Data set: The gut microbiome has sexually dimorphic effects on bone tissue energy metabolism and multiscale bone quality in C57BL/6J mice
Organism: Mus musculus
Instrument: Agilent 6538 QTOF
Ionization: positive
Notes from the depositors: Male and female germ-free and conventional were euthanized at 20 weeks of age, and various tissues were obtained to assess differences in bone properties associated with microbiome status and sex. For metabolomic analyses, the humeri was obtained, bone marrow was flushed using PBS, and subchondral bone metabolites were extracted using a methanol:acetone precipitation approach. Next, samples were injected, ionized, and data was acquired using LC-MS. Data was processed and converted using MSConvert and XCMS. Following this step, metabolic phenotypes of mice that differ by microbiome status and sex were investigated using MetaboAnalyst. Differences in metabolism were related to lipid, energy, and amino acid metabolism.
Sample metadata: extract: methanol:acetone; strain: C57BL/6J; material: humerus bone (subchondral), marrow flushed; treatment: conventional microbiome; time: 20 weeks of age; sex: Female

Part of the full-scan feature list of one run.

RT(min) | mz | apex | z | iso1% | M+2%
18.58 | 153.000 | 1.3e3 | - | - | -
18.60 | 150.933 | 2.2e3 | - | - | -
18.62 | 130.982 | 2.0e3 | - | - | -
18.62 | 126.965 | 1.9e3 | - | - | -
18.62 | 172.861 | 1.7e3 | - | - | -
18.62 | 217.857 | 1.3e3 | - | - | -
18.62 | 224.904 | 8.8e2 | - | - | -
18.65 | 149.042 | 1.6e3 | - | - | -
18.65 | 132.099 | 1.2e3 | - | - | -
18.67 | 131.927 | 7.5e3 | - | - | -
18.67 | 110.005 | 3.5e3 | - | - | -
18.67 | 132.063 | 2.5e3 | - | - | -
18.71 | 142.945 | 2.0e3 | - | - | -
18.71 | 208.906 | 1.9e3 | - | - | -
18.71 | 149.935 | 1.3e3 | - | - | -
18.74 | 118.907 | 2.7e3 | - | - | -
18.74 | 102.127 | 1.4e3 | - | - | -
18.76 | 102.951 | 2.6e3 | - | - | -
18.76 | 111.940 | 2.1e3 | - | - | -
18.76 | 177.950 | 1.3e3 | - | - | -
18.76 | 1543.939 | 1.1e3 | - | - | -
18.76 | 210.906 | 1.0e3 | - | - | -
18.78 | 178.024 | 2.0e3 | - | - | -
18.78 | 218.926 | 9.2e2 | - | - | -
18.81 | 114.955 | 3.7e3 | - | - | -
18.81 | 142.970 | 2.8e3 | - | - | -
18.83 | 120.964 | 6.8e3 | - | - | -
18.83 | 164.992 | 2.8e3 | - | - | -
18.83 | 126.997 | 1.9e3 | - | - | -
18.83 | 132.936 | 1.8e3 | - | - | -
18.83 | 100.074 | 1.4e3 | - | - | -
18.85 | 122.946 | 5.7e3 | - | - | -
18.85 | 126.957 | 1.8e3 | - | - | -
18.85 | 161.981 | 1.6e3 | - | - | -
18.87 | 191.938 | 1.8e3 | - | - | -
18.87 | 138.101 | 1.8e3 | - | - | -
18.87 | 150.912 | 1.7e3 | - | - | -
18.87 | 130.978 | 1.7e3 | - | - | -
18.90 | 175.915 | 3.4e3 | - | - | -
18.90 | 231.900 | 1.5e3 | - | - | -
18.90 | 305.239 | 1.5e3 | - | - | -
18.90 | 133.004 | 1.4e3 | - | - | -
18.90 | 139.959 | 1.3e3 | - | - | -
18.92 | 118.907 | 3.3e3 | - | - | -
18.92 | 158.976 | 2.9e3 | - | - | -
18.92 | 285.276 | 2.4e3 | - | - | -
18.94 | 134.891 | 3.3e3 | - | - | -
18.94 | 193.928 | 3.3e3 | - | - | -
18.94 | 109.987 | 3.0e3 | - | - | -
18.94 | 240.953 | 2.1e3 | - | - | -
18.94 | 121.968 | 1.1e3 | - | - | -
18.96 | 111.943 | 2.6e3 | - | - | -
18.96 | 120.952 | 2.3e3 | - | - | -
18.96 | 143.995 | 1.4e3 | - | - | -
18.96 | 120.903 | 1.4e3 | - | - | -
18.96 | 149.905 | 1.4e3 | - | - | -
18.99 | 193.923 | 2.6e3 | - | - | -
18.99 | 126.124 | 1.7e3 | - | - | -
18.99 | 305.148 | 1.4e3 | - | - | -
18.99 | 153.000 | 1.4e3 | - | - | -
19.01 | 176.986 | 1.5e3 | - | - | -
19.03 | 107.947 | 7.6e3 | - | - | -
19.03 | 172.856 | 1.7e3 | - | - | -
19.03 | 1559.910 | 1.5e3 | - | - | -
19.06 | 217.097 | 3.7e3 | - | - | -
19.06 | 246.857 | 2.9e3 | - | - | -
19.06 | 105.008 | 1.8e3 | - | - | -
19.06 | 266.954 | 1.4e3 | - | - | -
19.06 | 149.935 | 1.3e3 | - | - | -
19.08 | 138.994 | 2.9e3 | - | - | -
19.08 | 285.271 | 2.4e3 | - | - | -
19.08 | 158.959 | 2.0e3 | - | - | -
19.08 | 425.210 | 1.5e3 | - | - | -
19.08 | 109.099 | 1.5e3 | - | - | -
19.08 | 1543.934 | 1.1e3 | - | - | -
19.10 | 110.941 | 5.2e3 | - | - | -
19.10 | 116.973 | 4.3e3 | - | - | -
19.10 | 128.948 | 3.4e3 | - | - | -
19.10 | 158.972 | 3.0e3 | - | - | -
19.10 | 353.256 | 2.6e3 | - | - | -
19.10 | 128.960 | 2.4e3 | - | - | -
19.10 | 172.861 | 1.7e3 | - | - | -
19.10 | 243.936 | 1.4e3 | - | - | -
19.12 | 123.962 | 8.4e3 | - | - | -
19.12 | 214.915 | 4.2e3 | - | - | -
19.12 | 137.962 | 3.6e3 | - | - | -
19.12 | 208.911 | 1.7e3 | - | - | -
19.12 | 240.958 | 1.6e3 | - | - | -
19.12 | 305.166 | 1.1e3 | - | - | -
19.15 | 120.968 | 7.4e3 | - | - | -
19.15 | 192.937 | 4.7e3 | - | - | -
19.15 | 120.949 | 1.6e3 | - | - | -
19.15 | 105.068 | 1.6e3 | - | - | -
19.15 | 133.008 | 1.3e3 | - | - | -
19.17 | 162.903 | 1.4e3 | - | - | -
19.19 | 133.924 | 3.7e3 | - | - | -
19.19 | 126.066 | 1.2e3 | - | - | -
19.21 | 130.982 | 2.8e3 | - | - | -
19.21 | 142.958 | 1.7e3 | - | - | -
19.21 | 114.914 | 1.6e3 | - | - | -
